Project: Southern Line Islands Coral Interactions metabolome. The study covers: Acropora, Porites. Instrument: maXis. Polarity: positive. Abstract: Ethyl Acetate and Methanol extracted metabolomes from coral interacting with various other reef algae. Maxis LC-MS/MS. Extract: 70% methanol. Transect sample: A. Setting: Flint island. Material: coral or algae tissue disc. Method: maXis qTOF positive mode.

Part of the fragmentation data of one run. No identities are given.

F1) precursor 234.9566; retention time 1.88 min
# ++++ [>60%]
198.9271
# +++ [25-60%]
112.0276, 114.9151, 120.9535, 133.9776, 136.9776, 154.9901, 155.0892, 156.9737, 162.0208, 170.9517, 173.9311, 180.9217, 189.1105, 199.9100, 208.9234, 210.8823, 213.9367, 216.9398, 218.9407
# ++ [5-25%]
134.9192, 166.9754

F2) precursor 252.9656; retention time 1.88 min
# ++++ [>60%]
216.9401, 234.9448, 235.9453
# +++ [25-60%]
134.9423, 136.0753, 149.9035, 150.0985, 173.0241, 183.9837, 194.0830, 198.9265, 200.9207, 208.1713, 209.9238, 213.9188, 215.9559, 224.9150, 234.9796
# ++ [5-25%]
133.9730, 152.9502, 212.9597, 215.9003

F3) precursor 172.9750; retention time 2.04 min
# ++++ [>60%]
120.9415, 138.9525, 156.9636
# +++ [25-60%]
107.0453, 116.9273, 134.9401
# ++ [5-25%]
132.0816, 135.9779
# + [<5%]
117.9540

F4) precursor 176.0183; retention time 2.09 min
# ++++ [>60%]
116.9777
# +++ [25-60%]
106.9941, 122.9478, 124.9925, 138.9516, 142.9821, 156.9625, 157.1535, 158.9676, 160.0711
# ++ [5-25%]
56.9037, 92.9013, 99.0007, 118.9505, 120.9537, 139.0447, 140.1428, 140.9574, 142.0507, 152.9455, 157.9604, 174.1073

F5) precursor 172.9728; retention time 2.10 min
# ++++ [>60%]
134.9425, 138.9495
# +++ [25-60%]
90.9055, 97.9559, 127.0189, 142.9868, 156.9632, 157.0936, 157.9704
# ++ [5-25%]
69.8825, 116.9317, 120.9362, 158.0230, 158.0480

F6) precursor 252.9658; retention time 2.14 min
# ++++ [>60%]
198.9288, 234.9511
# +++ [25-60%]
155.9159, 195.2301, 216.9377
# ++ [5-25%]
139.9803, 140.9427, 157.1061, 158.9375, 167.9131, 180.9220, 181.9460, 193.9169, 195.1189, 196.9441, 199.9356, 218.9274, 219.9257, 223.9343, 232.9585, 235.9359, 236.9580

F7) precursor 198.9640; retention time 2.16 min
# ++++ [>60%]
138.9501, 156.9620, 158.9677, 174.9779
# +++ [25-60%]
104.0519, 106.9877, 123.0442, 148.9571, 169.0807, 192.9784
# ++ [5-25%]
104.9838, 116.9746, 120.9558, 122.9515, 128.9529, 141.9533, 152.9577, 159.1357, 170.8451, 176.9761, 177.9943, 179.0500

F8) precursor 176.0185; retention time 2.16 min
# ++++ [>60%]
138.9494, 156.9632
# +++ [25-60%]
68.9802, 97.9598, 101.9552, 116.9467, 116.9768, 122.9514, 130.0060, 133.9823, 154.9803
# ++ [5-25%]
124.9724, 139.9496, 140.9568, 154.9431, 156.8441, 157.9553, 157.9853, 158.9675, 159.9829, 168.9513
# + [<5%]
115.9630

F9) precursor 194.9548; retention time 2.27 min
# ++++ [>60%]
174.9685
# +++ [25-60%]
131.0043, 135.1160, 135.9571, 138.9542, 148.0841, 156.9634, 180.9568
# ++ [5-25%]
96.9989, 110.0114, 116.9274, 134.9448, 135.0512, 137.0873, 152.9455, 154.9928, 158.9199, 158.9701, 172.9982, 176.9366, 180.9300

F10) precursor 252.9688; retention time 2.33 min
# ++++ [>60%]
216.9423, 218.9548, 234.9535
# +++ [25-60%]
116.9468, 122.9715, 125.0749, 174.9672, 180.9193, 194.9438, 198.9319, 208.9276, 211.9273, 214.9542, 230.9943, 235.9525
# ++ [5-25%]
135.9664, 144.9044, 167.9183, 199.9245, 226.0032, 236.2356

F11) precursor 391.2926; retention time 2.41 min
# ++++ [>60%]
149.0277
# +++ [25-60%]
132.9844, 239.0490, 239.9360, 256.9492, 261.9051, 269.9279, 272.8887, 282.9283, 301.8895, 306.8200, 306.9106, 308.2440, 319.1787, 325.8482, 326.8478, 354.8788, 372.8578, 386.7354
# ++ [5-25%]
158.9274, 328.8875, 351.8483

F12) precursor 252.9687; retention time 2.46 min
# ++++ [>60%]
198.9298, 216.9361, 234.9492
# +++ [25-60%]
98.9550, 104.9409, 133.9868, 140.9189, 158.9423, 158.9674, 165.9098, 168.9227, 168.9771, 217.9279, 230.9273, 234.9888, 235.9494
# ++ [5-25%]
174.9826, 180.9244, 184.9623, 195.9064, 199.9387, 218.9417

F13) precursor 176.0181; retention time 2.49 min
# ++++ [>60%]
134.9426, 138.9512, 156.9640
# +++ [25-60%]
88.9578, 91.0537, 92.9033, 103.8958, 106.9652, 106.9940, 108.8611, 120.9582, 122.9428, 138.9331, 140.9587, 142.9822, 156.9890, 157.9619, 158.9730, 170.9546
# ++ [5-25%]
52.9614, 110.9749, 116.0532

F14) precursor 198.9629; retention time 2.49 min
# ++++ [>60%]
138.9519
# +++ [25-60%]
116.9289, 119.9642, 156.9653, 174.9707, 174.9923, 176.9632
# ++ [5-25%]
67.9511, 118.9636, 122.9627, 123.9512, 130.0720, 130.9633, 135.9386, 140.9664, 157.9630, 158.9677, 175.9752, 176.9870, 177.9654

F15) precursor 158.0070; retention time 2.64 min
# ++++ [>60%]
106.9634, 116.9306
# +++ [25-60%]
88.9518, 97.9580, 99.9577, 103.9567, 117.9304, 118.9333, 120.9407, 124.9749, 133.9804, 139.9499, 152.9653
# ++ [5-25%]
115.9696, 143.8236

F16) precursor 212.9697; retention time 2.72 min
# ++++ [>60%]
138.9627
# +++ [25-60%]
104.9579, 109.1126, 113.0666, 115.9675, 116.9382, 120.9344, 134.9380, 136.9290, 138.9439, 140.9759, 158.9828, 161.9072, 179.9250
# ++ [5-25%]
86.0332, 122.9672, 125.0706, 142.9893, 150.9566, 163.9064, 182.9840, 194.9309

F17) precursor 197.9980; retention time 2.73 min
# ++++ [>60%]
174.9741
# +++ [25-60%]
116.9791, 120.9473, 137.9767, 138.9541, 152.9801, 170.0814, 170.9677, 171.9606, 175.9729, 195.9401
# ++ [5-25%]
80.9902, 100.9530, 116.9327, 140.9665, 146.9649, 156.9751, 157.9581, 160.9210, 175.2201
# + [<5%]
158.9527

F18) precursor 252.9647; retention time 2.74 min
# ++++ [>60%]
199.9291, 216.9424, 234.9450
# +++ [25-60%]
158.9298, 171.9789, 174.9830, 198.9290, 208.9248, 217.9528, 221.9109, 234.9740, 237.9458, 241.9165
# ++ [5-25%]
133.8835, 191.1582, 199.2553, 218.9382, 222.1451, 235.9483

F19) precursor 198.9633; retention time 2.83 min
# ++++ [>60%]
156.9607, 157.9620
# +++ [25-60%]
107.0351, 116.9317, 116.9834, 120.9539, 138.9508, 139.9535, 140.9640, 151.9502, 154.0279, 170.0787, 174.9709, 175.0013, 176.9809, 192.9785, 194.9938
# ++ [5-25%]
108.9047, 152.9504, 175.9848, 181.9138, 182.8869

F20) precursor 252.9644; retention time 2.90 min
# ++++ [>60%]
198.9293, 234.9497
# +++ [25-60%]
145.1058, 148.9477, 180.9142, 194.9552, 198.9072, 199.9303, 200.9277, 213.9256, 216.9284, 216.9344, 216.9473, 216.9587, 217.9411, 218.9481, 232.9163, 235.9453
# ++ [5-25%]
235.7314

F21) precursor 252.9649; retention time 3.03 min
# ++++ [>60%]
198.9305
# +++ [25-60%]
76.9456, 216.9399, 234.9468
# ++ [5-25%]
107.0372, 120.9537, 135.1160, 140.0651, 145.0985, 149.0690, 156.9739, 158.9300, 165.8972, 174.9908, 182.9300, 193.9198, 199.9244, 201.9133, 217.9446, 234.9401, 235.9456, 252.9687

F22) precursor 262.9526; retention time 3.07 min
# ++++ [>60%]
198.9334
# +++ [25-60%]
117.0653, 128.9803, 141.9749, 146.0591, 154.9285, 166.9063, 186.9167, 196.8605, 202.9499, 234.9496, 237.9734, 244.9379, 252.9516, 256.0760
# ++ [5-25%]
166.0768, 216.9344

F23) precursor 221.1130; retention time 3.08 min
# ++++ [>60%]
116.9307
# +++ [25-60%]
57.9293, 98.0013, 99.0800, 108.0259, 134.9727, 146.9722, 152.9505, 161.0978, 166.9526, 192.9566, 216.9373
# ++ [5-25%]
134.9473, 180.0023

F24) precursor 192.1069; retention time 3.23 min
# ++++ [>60%]
107.0732, 150.0903
# +++ [25-60%]
106.0627, 108.0777, 109.0794, 120.0800, 120.9561, 121.0174, 123.9580, 127.0057, 128.9307, 132.0805, 134.0605, 136.9245, 139.0661, 154.9460, 162.9092, 170.0115, 174.0813, 176.9846, 178.9258, 181.0749

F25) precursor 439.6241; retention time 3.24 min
# ++++ [>60%]
136.0611, 152.0561, 161.0568, 216.0881
# +++ [25-60%]
126.0676, 129.1048, 140.9193, 158.9654, 169.0578, 181.0481, 192.0775, 211.0882, 244.1072, 244.1352, 259.0949, 331.2241, 338.8965, 346.2195, 353.8529, 394.7224, 397.2731, 407.1721

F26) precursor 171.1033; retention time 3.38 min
# ++++ [>60%]
116.9327
# +++ [25-60%]
86.9550, 133.0190, 134.9440, 136.9709, 138.9721, 152.9530
# ++ [5-25%]
117.9325

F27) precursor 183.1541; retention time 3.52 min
# ++++ [>60%]
101.9485, 124.9755, 126.9643
# +++ [25-60%]
83.8905, 88.9522, 91.0537, 96.9350, 97.9533, 98.9648, 99.9636, 100.9850, 106.9652, 109.0668, 116.9287, 116.9705, 120.9487, 130.9588, 138.9615, 141.9678, 156.9868, 161.9097, 167.0683

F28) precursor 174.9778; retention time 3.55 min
# ++++ [>60%]
156.9643, 174.9760
# +++ [25-60%]
92.9012, 120.9580, 121.9912, 124.9746, 134.9355, 138.9505, 140.9516, 155.8835, 157.9553

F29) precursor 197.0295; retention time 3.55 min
# ++++ [>60%]
138.9539, 156.9605
# +++ [25-60%]
107.0680, 116.9510, 116.9769, 120.9520, 140.9473, 152.9489, 157.0536, 157.9653, 174.9742, 192.9535, 192.9756
# ++ [5-25%]
106.9939, 110.0061, 160.8980, 169.0729, 176.9814

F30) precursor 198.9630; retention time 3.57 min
# ++++ [>60%]
120.9551, 138.9650
# +++ [25-60%]
101.9483, 106.9488, 108.9941, 116.9738, 123.9645, 134.9403, 138.9846, 139.9475, 141.9892, 156.9642, 158.9652, 174.9737, 175.9691, 176.9846, 181.9811
# ++ [5-25%]
110.9854, 140.9566, 150.9510, 177.9787, 186.9386

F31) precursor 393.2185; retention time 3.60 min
# ++++ [>60%]
110.0730, 115.0882, 129.0548, 129.0978, 136.0755, 149.0232, 165.1240, 182.1314, 202.0576, 222.1035, 229.0775, 257.0770, 275.8990, 279.1283, 298.3590, 302.1665, 306.8377, 306.9702, 325.2596, 344.3403, 371.9939, 372.8888

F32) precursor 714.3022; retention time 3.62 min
# ++++ [>60%]
207.1047, 456.8372, 582.7853, 705.7213
# +++ [25-60%]
167.0737, 426.7014, 459.7815, 534.8441, 556.7762, 556.8560, 597.9504, 598.6952, 615.8117, 714.2958
# ++ [5-25%]
558.2612, 558.7645, 711.4059

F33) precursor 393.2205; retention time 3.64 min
# ++++ [>60%]
149.0242
# +++ [25-60%]
130.0697, 136.0745, 139.1222, 141.0986, 143.0345, 149.0448, 159.0731, 184.0381, 205.1246, 231.8754, 307.2143, 331.1783, 350.8375, 371.1996
# ++ [5-25%]
174.9435, 181.1068, 209.1060, 244.8568, 252.9167, 306.7121, 328.8805

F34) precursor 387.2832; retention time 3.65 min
# ++++ [>60%]
205.1275, 258.1215
# +++ [25-60%]
110.0709, 133.0869, 134.1300, 134.9426, 178.1167, 226.8927, 238.8768, 239.8930, 249.9785, 258.8095, 264.1842, 279.8864, 286.8826, 291.1798, 328.8986, 329.8883, 333.9131, 334.8557, 335.8580, 345.8599

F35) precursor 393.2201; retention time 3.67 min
# ++++ [>60%]
108.9670, 122.0573, 149.0229, 173.1265, 177.1591, 205.1332, 212.1360, 223.1548, 229.0985, 275.8196, 280.1068, 284.1015, 300.8531, 309.9904, 322.3835, 327.8274, 332.9173, 334.8958, 335.1399, 340.3778, 365.1543, 391.1790

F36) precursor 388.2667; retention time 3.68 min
# ++++ [>60%]
149.0229, 205.1320
# +++ [25-60%]
96.9931, 117.0630, 129.0978, 133.0880, 171.0535, 197.0503, 214.8667, 214.9046, 219.1001, 220.8950, 239.9454, 241.0133, 241.9195, 266.0152, 301.1328, 317.1837, 339.9043, 346.8970, 354.8602, 359.2453

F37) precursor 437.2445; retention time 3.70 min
# ++++ [>60%]
110.0605, 211.1197, 220.9363, 226.8956, 244.0229, 262.1115, 282.8816, 290.8911, 345.0275, 356.8952, 360.8617, 364.1433, 381.8624, 383.1391, 435.2233
# ++ [5-25%]
260.2459, 311.1337

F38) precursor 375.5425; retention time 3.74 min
# ++++ [>60%]
120.0803, 254.1704
# +++ [25-60%]
99.1156, 103.0535, 122.0682, 132.1023, 162.1148, 194.1277, 243.0879, 244.1281, 251.9016, 264.0710, 274.9443, 277.0008, 281.7713, 291.9035, 294.9207, 331.2198, 338.1927, 339.3796, 353.1937, 359.1320

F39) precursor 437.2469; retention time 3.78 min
# ++++ [>60%]
74.9838, 129.1002, 242.1706, 280.1237, 281.0973, 312.8180, 318.8771, 322.0695, 324.8974, 336.8440, 338.3799, 344.2889, 346.9011, 348.8500, 358.8611, 359.4042, 365.1623, 369.8438, 377.1133, 396.8803, 399.8238, 435.2840

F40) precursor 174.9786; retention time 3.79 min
# ++++ [>60%]
138.9521, 156.9632
# +++ [25-60%]
104.9922, 106.9612, 106.9941, 107.0868, 120.9408, 158.9729, 173.1032, 174.9766
# ++ [5-25%]
110.9750, 121.9387, 139.9546, 150.0160, 158.8800, 165.0168, 165.8821

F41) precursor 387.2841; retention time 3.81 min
# ++++ [>60%]
205.1328
# +++ [25-60%]
112.0869, 120.0821, 235.8752, 277.1670
# ++ [5-25%]
124.9928, 129.1025, 140.0701, 169.0009, 184.9440, 194.9914, 196.1270, 206.1381, 249.1613, 261.1268, 264.9972, 290.8950, 295.0785, 311.8543, 313.1702, 318.8950, 370.8781

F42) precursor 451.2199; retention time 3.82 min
# ++++ [>60%]
451.2170
# +++ [25-60%]
104.1070, 116.0812, 171.0667, 189.0427, 240.1000, 243.1880, 248.0316, 270.2425, 270.8612, 288.0877, 324.1231, 335.2679, 338.3105, 344.8257, 392.8070, 393.2094, 398.2098, 414.1699, 414.8581, 420.2433, 449.2516

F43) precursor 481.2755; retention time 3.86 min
# ++++ [>60%]
108.0569, 117.0631, 129.1023, 159.0731, 175.0883, 265.9795, 271.1623, 285.0147, 352.6816, 354.8828, 362.7054, 388.8560, 408.3411, 451.8317, 456.0424, 461.4948, 463.8665, 479.2087
# +++ [25-60%]
170.0840, 212.1215, 344.1372, 479.2784

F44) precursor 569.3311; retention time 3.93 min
# ++++ [>60%]
185.1686, 214.1149, 285.0755, 339.2188, 363.2556, 368.1197, 374.8481, 389.2451, 423.1369, 438.7874, 439.1293, 440.7658, 441.6939, 452.8989, 512.7675, 549.2651
# +++ [25-60%]
83.9744, 325.1774, 395.2999, 402.8462, 477.4680, 520.8257

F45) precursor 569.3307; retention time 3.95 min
# ++++ [>60%]
184.1110, 215.0944, 225.2469, 239.0861, 253.0719, 285.1425, 324.2016, 391.2263, 423.3658, 438.8245, 440.9534, 441.8566, 489.8765
# +++ [25-60%]
129.1001, 247.1576, 372.7889, 427.3803, 438.7494, 493.2655, 540.2851, 567.2702, 567.3034

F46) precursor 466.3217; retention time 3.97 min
# ++++ [>60%]
337.2529
# +++ [25-60%]
116.0682, 121.1027, 131.0864, 157.0139, 158.0831, 160.0209, 169.9646, 209.0025, 223.9255, 227.1566, 266.1516, 279.2015, 314.8486, 356.8427, 368.8490, 376.3790, 389.8143, 390.8839, 396.8403, 412.2930, 418.9994

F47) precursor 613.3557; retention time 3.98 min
# ++++ [>60%]
159.0806, 348.1399, 451.9415
# +++ [25-60%]
107.0825, 160.9840, 310.7758, 322.9662, 411.2096, 430.3395, 468.7013, 474.2459, 485.5864, 495.1103, 525.7740, 530.9390, 560.7755, 595.2914

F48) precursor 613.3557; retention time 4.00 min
# ++++ [>60%]
171.1160, 205.1333, 231.0973, 300.8430, 320.1078, 373.1581, 394.1529, 428.6858, 430.4967, 444.8615, 448.7993, 481.7523, 485.9244, 514.9644, 517.4741, 524.7800, 611.3851
# +++ [25-60%]
149.9525, 481.7916, 492.1479, 521.5523, 526.7971

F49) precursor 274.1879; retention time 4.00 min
# ++++ [>60%]
185.1204
# +++ [25-60%]
98.0959, 122.0551, 131.0864, 145.1058, 160.9900, 162.9243, 164.0440, 169.0862, 172.0650, 178.0902, 184.1165, 194.9106, 198.9297, 205.1276, 209.2068, 212.8992, 232.0907, 234.9527, 247.1107, 251.9145, 257.0356

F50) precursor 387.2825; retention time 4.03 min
# ++++ [>60%]
205.1296
# +++ [25-60%]
178.1194
# ++ [5-25%]
119.9446, 179.1222, 195.9177, 198.8958, 205.7980, 206.1341, 224.1549, 236.0155, 237.1420, 243.1191, 249.0197, 260.2010, 262.1824, 264.1746, 281.8918, 284.0177, 311.0952, 312.9093, 327.2152, 349.7983

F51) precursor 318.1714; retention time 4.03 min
# ++++ [>60%]
205.1307
# +++ [25-60%]
178.1181, 180.9488, 202.1029, 213.8847, 252.8851, 316.2073
# ++ [5-25%]
120.0798, 134.1139, 141.1012, 192.1391, 206.1442, 210.1434, 214.8813, 223.0121, 235.0594, 245.1061, 279.1616, 292.9384, 298.1734, 315.8772, 316.1863

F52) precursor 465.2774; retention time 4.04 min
# ++++ [>60%]
91.9599, 131.0841, 133.0580, 141.0633, 199.1470, 213.1576, 227.0307, 229.1657, 248.1128, 253.8641, 263.0662, 268.2011, 282.9487, 283.1965, 295.2354, 310.8426, 319.2377, 350.8562, 362.2242, 432.8868, 458.8392
# +++ [25-60%]
193.0754

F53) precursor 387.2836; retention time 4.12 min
# ++++ [>60%]
205.1311
# ++ [5-25%]
178.1199, 206.1338
# + [<5%]
179.1220

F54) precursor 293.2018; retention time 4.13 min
# ++++ [>60%]
194.0844, 212.0965, 230.1099, 248.1181
# +++ [25-60%]
127.0055, 127.0369, 140.1147, 142.1243, 156.1383, 160.1266, 160.8301, 170.0046, 198.0799, 199.1486, 203.1285, 211.1248, 220.1355, 227.0787, 231.1214, 241.1586, 244.0899, 267.9307

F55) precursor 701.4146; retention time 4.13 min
# ++++ [>60%]
135.0513, 157.1137, 205.1304, 233.0802, 287.1389, 354.8753, 355.1191, 374.1159, 395.1017, 429.4772, 523.7180, 531.7283, 611.7492, 627.6830, 639.3047, 680.1142, 681.4748
# +++ [25-60%]
327.1396, 391.2853, 602.7397, 624.9833, 634.7134

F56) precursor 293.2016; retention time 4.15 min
# ++++ [>60%]
212.0973, 230.1051
# +++ [25-60%]
142.1220, 193.1223, 194.0828, 248.1106
# ++ [5-25%]
103.0536, 115.9760, 160.1382, 171.1265, 173.0716, 175.1121, 202.1285, 211.0359, 211.1025, 211.1256, 213.1228, 238.9262, 239.1006, 240.8961, 249.1203, 275.1294

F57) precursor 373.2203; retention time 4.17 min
# ++++ [>60%]
155.1093, 177.1140, 193.1251, 199.0698, 207.7985, 216.9049, 268.1326, 309.1394, 314.8697, 346.8821, 346.9600
# +++ [25-60%]
180.9488, 183.1481, 282.1824, 306.9178, 316.2627, 318.1911, 320.9699, 325.8951, 329.9027, 348.1028, 354.9089

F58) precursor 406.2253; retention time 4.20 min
# ++++ [>60%]
144.0742, 177.1034, 178.1220, 236.1480, 294.8661, 295.1523, 363.3309, 390.2740
# +++ [25-60%]
98.0229, 159.9100, 224.1369, 256.0281, 266.8078, 273.8958, 284.1383, 289.2234, 325.6616, 336.0294, 354.8639, 366.9630, 402.7937, 403.2332

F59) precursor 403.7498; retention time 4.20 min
# ++++ [>60%]
133.0852, 177.1045, 254.0828, 282.1590, 313.8569
# +++ [25-60%]
132.1023, 159.1182, 173.0977, 196.0848, 211.1283, 217.1072, 229.1105, 233.1743, 239.0583, 273.1059, 303.8258, 322.9019, 334.1495, 336.9056, 350.3567, 360.2041, 362.1937

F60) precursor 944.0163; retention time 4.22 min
# ++++ [>60%]
109.9687, 135.0559, 204.0856, 686.6542, 750.8774, 768.2048, 781.4177, 800.6174, 806.6545, 817.1403, 835.2982
# +++ [25-60%]
107.9700, 669.1137, 699.3808, 770.4074, 775.7531, 806.8976
# ++ [5-25%]
293.2501, 336.3909, 855.5989

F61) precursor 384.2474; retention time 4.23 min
# ++++ [>60%]
205.1282
# +++ [25-60%]
104.0520, 133.0879, 144.0671, 163.1072, 183.1455, 198.0435, 205.1902, 219.0795, 225.1453, 244.1318, 259.0529, 275.1557, 289.9145, 291.0916, 324.8613, 337.2127, 341.2487, 347.1715, 354.2382, 355.6969, 363.2135

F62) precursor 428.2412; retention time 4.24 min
# ++++ [>60%]
120.0470, 133.0855, 144.0765, 147.1217, 177.0796, 194.9716, 235.0684, 245.1496, 259.1136, 276.8948, 308.6706, 350.8747, 352.9842, 353.8448, 368.9406, 369.1508, 369.1891, 373.8424, 385.8045, 387.2170, 388.8755, 389.1974

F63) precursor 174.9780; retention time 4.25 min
# ++++ [>60%]
156.9644
# +++ [25-60%]
68.9373, 94.8954, 100.9610, 120.9375, 133.0464, 138.9507, 139.9497, 140.9545, 159.0931
# ++ [5-25%]
97.0146, 106.9940
